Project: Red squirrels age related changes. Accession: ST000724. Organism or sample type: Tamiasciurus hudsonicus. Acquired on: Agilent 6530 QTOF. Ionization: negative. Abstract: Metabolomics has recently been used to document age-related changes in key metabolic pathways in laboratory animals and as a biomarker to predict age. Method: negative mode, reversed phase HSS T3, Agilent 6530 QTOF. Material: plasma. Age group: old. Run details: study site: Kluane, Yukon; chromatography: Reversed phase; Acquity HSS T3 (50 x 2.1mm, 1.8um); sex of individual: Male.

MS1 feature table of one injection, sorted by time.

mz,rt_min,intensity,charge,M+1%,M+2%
442.201,23.04,4.7e3,-,-,-
315.253,23.04,4.0e3,-,-,-
666.448,23.04,3.7e3,-,-,-
398.175,23.04,3.3e3,-,-,-
432.177,23.04,2.1e3,-,-,-
369.174,23.05,7.3e3,-,-,-
370.179,23.05,3.1e3,-,-,-
390.146,23.05,2.1e3,-,-,-
704.468,23.06,5.0e3,-,-,-
660.443,23.06,3.2e3,-,-,-
599.501,23.06,2.8e3,1,55,-
661.451,23.06,2.7e3,1,44,-
736.473,23.06,2.0e3,1,67,-
672.439,23.06,1.8e3,1,70,-
426.164,23.07,9.9e3,1,41,37
343.241,23.07,9.8e3,1,22,36
742.486,23.07,6.4e3,1,52,27
698.459,23.07,6.2e3,1,63,-
653.554,23.07,6.1e3,1,46,14
637.517,23.07,5.3e3,1,43,-
705.485,23.07,4.1e3,1,46,-
751.478,23.07,3.0e3,1,48,-
717.466,23.07,2.7e3,-,-,-
511.225,23.07,2.1e3,-,-,-
707.444,23.07,1.7e3,1,69,66
365.224,23.08,5.3e3,1,29,42
481.215,23.08,3.3e3,-,-,-
424.221,23.08,3.2e3,-,-,-
470.191,23.08,2.6e3,1,42,-
625.516,23.08,2.4e3,-,-,-
716.467,23.08,2.1e3,-,-,-
686.455,23.08,2.1e3,1,60,-
480.218,23.09,7.9e3,-,-,-
445.181,23.09,4.6e3,1,32,-
436.192,23.09,4.1e3,-,-,-
363.252,23.09,3.6e3,1,24,-
395.189,23.09,3.5e3,-,-,-
730.481,23.09,3.2e3,1,69,35
447.166,23.09,3.1e3,1,36,-
494.199,23.09,2.3e3,-,-,-
435.159,23.09,2.2e3,-,-,-
641.550,23.09,1.9e3,-,-,-
455.197,23.09,5.8e3,1,40,-
832.533,23.09,2.3e3,1,55,30
397.332,23.09,2.2e3,-,-,-
492.356,23.11,2.8e3,1,30,-
468.217,23.13,4.0e3,1,36,-
621.439,23.13,2.7e3,1,43,-
414.164,23.13,1.9e3,-,-,-
972.530,23.13,1.7e3,-,-,-
458.208,23.13,1.7e3,-,-,-
610.409,23.14,4.3e3,1,47,-
163.898,23.16,5.0e3,-,-,-
437.362,23.16,2.4e3,1,36,-
422.409,23.16,1.8e3,-,-,-
971.525,23.18,2.3e3,-,-,-
452.185,23.18,1.7e3,1,37,-
875.551,23.19,4.2e3,1,66,53
129.936,23.19,4.1e3,-,-,-
119.908,23.19,4.0e3,-,-,-
561.416,23.19,2.6e3,1,52,-
587.433,23.20,9.3e3,1,35,-
573.451,23.20,6.4e3,1,41,-
255.232,23.20,5.5e3,-,-,-
577.482,23.20,5.3e3,1,40,-
571.436,23.20,5.1e3,1,50,-
501.393,23.20,5.1e3,1,31,-
491.360,23.20,5.1e3,1,36,25
173.927,23.20,4.1e3,-,-,-
575.465,23.20,3.9e3,1,46,-
277.218,23.20,3.5e3,-,-,-
439.375,23.20,3.3e3,-,-,-
592.465,23.20,2.6e3,-,-,-
475.373,23.20,2.4e3,-,-,-
607.453,23.20,2.0e3,-,-,-
624.428,23.20,1.9e3,-,-,-
449.329,23.20,1.9e3,-,-,-
593.477,23.20,5.2e3,1,41,-
433.233,23.20,4.5e3,-,-,-
477.305,23.20,3.6e3,1,37,-
729.623,23.20,3.1e3,1,69,-
629.550,23.20,2.8e3,1,49,-
706.472,23.20,2.3e3,1,38,-
690.452,23.20,2.0e3,-,-,-
744.508,23.20,1.8e3,-,-,-
563.427,23.20,1.7e3,-,-,-
412.193,23.21,1.3e4,-,-,-
932.753,23.21,1.1e4,1,66,28
708.464,23.21,9.4e3,1,65,25
470.198,23.21,8.8e3,1,39,-
680.496,23.21,3.9e3,-,-,-
661.435,23.21,3.9e3,1,57,26
697.493,23.21,3.3e3,-,-,-
601.202,23.21,3.0e3,-,-,-
946.731,23.21,2.3e3,1,75,-
463.327,23.21,2.3e3,-,-,-
398.215,23.21,2.2e3,-,-,-
446.190,23.22,1.0e4,1,34,48
489.215,23.22,8.4e3,-,-,-
487.229,23.22,3.6e3,-,-,-
567.536,23.23,9.6e3,1,38,-
907.729,23.23,7.8e3,1,61,57
460.170,23.23,6.9e3,1,39,58
479.188,23.23,4.1e3,1,33,-
659.435,23.23,3.2e3,-,-,-
437.199,23.23,2.4e3,-,-,-
895.773,23.24,7.6e3,1,65,23
666.454,23.24,6.9e3,1,60,26
440.156,23.24,6.8e3,1,35,76
669.462,23.24,5.5e3,1,38,49
444.115,23.24,5.3e3,-,-,-
725.493,23.24,5.3e3,1,52,102
428.190,23.24,5.2e3,1,42,15
963.758,23.24,5.0e3,1,62,-
446.104,23.24,4.9e3,-,-,-
128.949,23.24,4.7e3,-,-,-
684.464,23.24,4.6e3,-,-,-
400.176,23.24,4.2e3,1,31,-
957.739,23.24,4.2e3,1,54,-
889.755,23.24,3.6e3,1,68,25
685.465,23.24,3.6e3,-,-,-
647.476,23.24,3.5e3,-,-,-
215.033,23.24,3.2e3,-,-,-
381.197,23.24,3.2e3,-,-,-
719.474,23.24,3.1e3,1,58,-
191.861,23.24,3.1e3,-,-,-
686.459,23.24,2.6e3,1,49,75
193.858,23.24,2.6e3,-,-,-
477.198,23.24,2.1e3,-,-,-
740.518,23.24,1.9e3,-,-,-
975.715,23.24,1.9e3,1,64,-
689.449,23.24,1.9e3,-,-,-
153.869,23.24,1.7e3,-,-,-
413.211,23.25,5.0e3,-,-,-
683.466,23.25,3.7e3,-,-,-
136.891,23.25,3.6e3,-,-,-
648.468,23.25,3.5e3,1,61,-
418.160,23.25,2.9e3,-,-,-
399.190,23.25,2.4e3,-,-,-
411.203,23.25,2.2e3,-,-,-
715.467,23.25,2.2e3,1,38,52
490.217,23.25,2.1e3,-,-,-
413.134,23.27,3.0e3,-,-,-
432.197,23.27,2.0e3,-,-,-
431.196,23.28,9.6e3,1,23,-
433.222,23.28,5.1e3,-,-,-
818.553,23.28,2.2e3,1,56,-
587.203,23.28,1.8e3,-,-,-
593.365,23.28,1.8e3,1,49,-
637.392,23.29,2.4e3,1,58,-
720.499,23.30,5.3e3,-,-,-
721.498,23.30,4.4e3,1,51,-
536.372,23.30,3.4e3,1,33,-
377.267,23.31,1.3e4,1,26,10
457.218,23.31,1.0e4,1,28,43
746.516,23.31,8.2e3,1,62,27
409.206,23.31,7.6e3,1,39,-
359.295,23.31,6.3e3,1,30,-
447.183,23.31,6.0e3,-,-,-
345.256,23.31,5.4e3,1,25,39
428.181,23.31,5.0e3,-,-,-
614.396,23.31,4.9e3,1,41,-
438.208,23.31,4.7e3,-,-,-
445.253,23.31,4.4e3,-,-,-
367.238,23.31,4.3e3,1,26,39
496.215,23.31,3.5e3,-,-,-
355.285,23.31,3.4e3,-,-,-
472.207,23.31,2.8e3,1,34,-
437.162,23.31,2.5e3,-,-,-
497.213,23.31,2.2e3,1,46,-
702.489,23.31,2.0e3,1,69,-
430.181,23.31,2.0e3,-,-,-
513.243,23.31,1.9e3,-,-,-
627.222,23.31,1.8e3,1,60,-
641.551,23.31,1.8e3,-,-,-
711.466,23.31,1.8e3,-,-,-
486.190,23.31,1.7e3,-,-,-
311.291,23.32,8.6e3,1,20,-
449.180,23.32,4.4e3,-,-,-
685.476,23.32,4.0e3,1,52,59
407.318,23.34,2.4e3,-,-,-
650.440,23.35,3.9e3,1,50,-
870.586,23.36,3.1e3,1,53,-
860.562,23.36,2.9e3,-,-,-
469.263,23.36,2.2e3,-,-,-
469.260,23.37,2.5e3,-,-,-
470.236,23.38,7.2e3,1,40,15
426.208,23.38,3.4e3,-,-,-
722.513,23.38,3.2e3,-,-,-
460.205,23.38,2.4e3,1,46,-
484.216,23.38,2.0e3,-,-,-
362.947,23.38,1.9e3,-,-,-
427.205,23.38,1.7e3,-,-,-
846.586,23.39,9.8e3,1,52,15
589.447,23.39,7.5e3,1,44,32
129.936,23.39,4.9e3,-,-,-
333.255,23.39,2.5e3,-,-,-
914.573,23.39,2.4e3,1,54,-
527.410,23.39,2.4e3,-,-,-
365.265,23.39,2.4e3,1,24,-
708.500,23.39,2.1e3,-,-,-
836.555,23.39,2.1e3,1,54,53
428.192,23.39,1.9e3,-,-,-
573.452,23.40,9.0e3,1,36,22
119.036,23.40,7.0e3,1,9,-
173.928,23.40,5.8e3,-,-,-
553.426,23.40,3.9e3,1,38,-
277.216,23.40,2.6e3,-,-,-
255.231,23.40,2.5e3,-,-,-
609.434,23.40,1.8e3,-,-,-
563.431,23.40,1.7e3,-,-,-
457.236,23.43,4.1e3,-,-,-
477.305,23.43,2.4e3,-,-,-
335.295,23.44,4.7e3,1,31,-
102.946,23.44,2.1e3,-,-,-
385.311,23.45,3.0e3,1,40,-
445.210,23.45,2.2e3,-,-,-
842.553,23.45,2.2e3,1,51,-
433.236,23.45,5.4e3,1,21,-
524.299,23.45,2.1e3,-,-,-
887.575,23.45,1.9e3,-,-,-
595.289,23.46,1.2e4,1,29,10
173.925,23.46,3.6e3,-,-,-
561.379,23.47,2.6e3,1,42,-
583.375,23.47,2.5e3,1,33,33
593.408,23.47,2.1e3,-,-,-
638.440,23.50,4.1e3,1,38,-
716.488,23.51,3.8e3,1,44,-
383.317,23.52,2.5e3,-,-,-
844.568,23.53,1.8e3,-,-,-
785.545,23.54,3.3e3,1,51,18
687.496,23.55,1.8e3,1,45,43
873.548,23.55,1.8e3,1,73,57
857.519,23.57,7.6e3,-,-,-
136.893,23.57,4.6e3,-,-,-
575.468,23.57,4.1e3,1,41,-
652.456,23.57,3.4e3,1,33,13
761.545,23.59,1.8e3,1,51,-
858.524,23.60,3.9e3,-,-,-
846.584,23.60,3.8e3,1,53,-
497.341,23.60,4.2e3,1,27,38
934.610,23.60,1.9e3,1,55,25
409.331,23.60,1.9e3,-,-,-
848.597,23.61,3.0e3,1,52,-
751.558,23.61,2.2e3,1,55,22
768.539,23.61,2.0e3,1,65,63
778.571,23.61,1.9e3,1,50,-
555.442,23.62,4.5e3,1,44,-
102.948,23.63,2.3e3,-,-,-
917.552,23.63,1.9e3,1,68,53
393.170,23.64,1.8e3,-,-,-
459.228,23.66,7.1e3,1,32,42
750.547,23.66,6.6e3,1,49,-
379.282,23.66,5.0e3,1,27,-
709.506,23.66,4.6e3,1,47,50
749.544,23.66,4.3e3,-,-,-
787.522,23.66,3.8e3,1,47,-
440.223,23.66,3.8e3,-,-,-
498.231,23.66,3.4e3,1,47,-
629.239,23.66,2.3e3,1,44,-
321.219,23.66,2.0e3,1,21,-
430.194,23.66,2.0e3,-,-,-
449.196,23.67,4.2e3,1,39,77
474.221,23.67,2.4e3,-,-,-
490.217,23.67,2.3e3,1,36,-
411.221,23.67,2.2e3,-,-,-
357.301,23.67,2.1e3,-,-,-
470.265,23.67,1.9e3,-,-,-
479.186,23.68,2.3e3,-,-,-
615.232,23.68,1.7e3,-,-,-
564.402,23.70,2.3e3,1,38,-
102.944,23.70,1.8e3,-,-,-
844.568,23.70,2.1e3,-,-,-
642.426,23.71,5.0e3,1,36,-
348.945,23.72,2.4e3,-,-,-
752.543,23.73,2.6e3,1,48,-
337.311,23.74,8.9e3,1,21,-
510.266,23.74,3.9e3,1,42,12
763.560,23.74,2.0e3,-,-,-
840.524,23.75,1.7e3,1,51,-
456.219,23.75,1.7e3,-,-,-
772.540,23.75,7.3e3,-,-,-
718.503,23.75,2.4e3,-,-,-
684.408,23.75,2.1e3,1,59,-
842.555,23.75,1.8e3,1,67,-
949.516,23.75,1.8e3,-,-,-
735.522,23.76,1.1e4,1,47,43
881.521,23.76,3.9e3,1,55,22
803.513,23.76,2.7e3,1,49,41
763.540,23.76,2.4e3,-,-,-
764.528,23.76,2.0e3,-,-,-
813.535,23.77,1.0e4,1,46,14
812.503,23.78,4.2e3,-,-,-
906.616,23.78,2.7e3,1,48,-
173.959,23.79,5.1e3,-,-,-
890.518,23.79,4.4e3,1,54,29
958.503,23.79,1.8e3,1,63,37
896.588,23.79,1.7e3,1,55,42
818.554,23.80,8.1e3,1,51,19
679.515,23.80,2.3e3,1,37,-
669.487,23.80,2.3e3,1,49,48
134.865,23.80,2.2e3,-,-,-
102.934,23.80,2.1e3,-,-,-
507.274,23.80,2.1e3,-,-,-
428.186,23.80,1.9e3,-,-,-
810.528,23.80,1.7e3,1,53,-
765.576,23.80,1.2e4,1,44,14
192.928,23.80,3.9e3,-,-,-
755.549,23.80,2.7e3,1,50,57
621.438,23.81,3.4e3,1,42,13
611.408,23.81,2.5e3,-,-,-
194.925,23.81,1.7e3,-,-,-
134.889,23.82,3.1e3,-,-,-
750.528,23.82,2.9e3,1,52,-
760.557,23.82,2.8e3,1,51,-
138.895,23.82,2.7e3,-,-,-
207.924,23.82,2.6e3,-,-,-
182.899,23.82,1.9e3,-,-,-
102.947,23.83,2.0e3,-,-,-
723.521,23.86,1.2e4,1,40,47
801.537,23.86,1.0e4,1,48,15
763.559,23.86,5.6e3,1,50,-
869.525,23.86,4.1e3,-,-,-
791.509,23.86,3.2e3,1,48,45
859.505,23.86,2.2e3,-,-,-
863.520,23.86,1.8e3,1,56,-
937.513,23.86,1.8e3,-,-,-
798.529,23.87,8.9e3,1,49,15
872.545,23.88,5.3e3,1,58,30
363.326,23.88,2.2e3,1,23,-
446.376,23.90,8.6e3,1,30,5
119.908,23.90,7.5e3,-,-,-
557.458,23.90,5.8e3,1,43,-
134.892,23.90,5.5e3,-,-,-
145.926,23.90,3.3e3,-,-,-
153.868,23.90,2.3e3,-,-,-
866.517,23.90,2.1e3,1,44,-
115.921,23.90,1.9e3,-,-,-
163.898,23.91,9.4e3,-,-,-
165.895,23.91,3.4e3,-,-,-
98.939,23.91,2.6e3,-,-,-
159.946,23.91,2.4e3,-,-,-
207.837,23.91,2.4e3,-,-,-
121.905,23.91,2.4e3,-,-,-
242.944,23.91,1.9e3,-,-,-
101.024,23.91,1.7e3,-,-,-
498.265,23.91,1.7e3,-,-,-
132.869,23.92,3.2e3,-,-,-
132.937,23.92,2.9e3,-,-,-
215.032,23.92,2.3e3,-,-,-
201.889,23.92,2.2e3,-,-,-
131.046,23.92,2.0e3,-,-,-
788.505,23.92,1.7e3,1,53,-
173.925,23.93,9.0e3,-,-,-
129.936,23.93,7.8e3,-,-,-
248.961,23.93,4.2e3,-,-,-
162.839,23.93,4.0e3,-,-,-
160.842,23.93,3.4e3,1,12,-
205.840,23.93,2.6e3,-,-,-
984.518,23.93,2.3e3,1,62,-
916.531,23.94,5.8e3,1,51,19
838.516,23.94,5.7e3,1,55,42
134.865,23.94,3.3e3,-,-,-
170.871,23.94,3.0e3,-,-,-
386.236,23.94,2.8e3,1,27,-
179.055,23.94,2.6e3,-,-,-
172.869,23.94,2.4e3,-,-,-
180.972,23.94,1.8e3,-,-,-
362.946,23.95,5.6e3,1,34,15
231.931,23.95,5.3e3,-,-,-
734.538,23.95,3.9e3,1,49,-
764.505,23.95,3.3e3,1,46,-
842.519,23.95,2.9e3,1,51,-
115.956,23.95,1.7e3,-,-,-
744.562,23.95,1.0e4,1,50,14
173.957,23.95,7.1e3,-,-,-
174.956,23.95,4.5e3,1,10,-
203.972,23.95,3.1e3,1,22,-
376.927,23.95,1.9e3,-,-,-
786.535,23.96,6.9e3,1,49,-
348.949,23.96,2.9e3,-,-,-
171.946,23.96,1.8e3,-,-,-
954.503,23.98,2.5e3,1,51,-
910.496,23.99,2.2e3,1,53,29
736.496,24.00,4.6e3,1,45,-
882.505,24.00,4.4e3,1,54,52
960.520,24.01,6.2e3,1,59,23
789.979,24.01,1.7e3,-,-,-
950.492,24.02,2.2e3,-,-,-
439.416,24.04,2.2e3,1,37,-
136.893,24.04,2.1e3,-,-,-
898.559,24.05,8.9e3,1,54,18
790.520,24.05,3.4e3,-,-,-
888.551,24.05,2.2e3,1,49,-
966.545,24.05,1.9e3,1,65,-
883.540,24.06,5.1e3,1,51,-
805.527,24.06,3.9e3,-,-,-
836.543,24.07,3.0e3,1,45,-
807.529,24.07,1.8e3,1,39,-
835.524,24.07,1.8e3,-,-,-
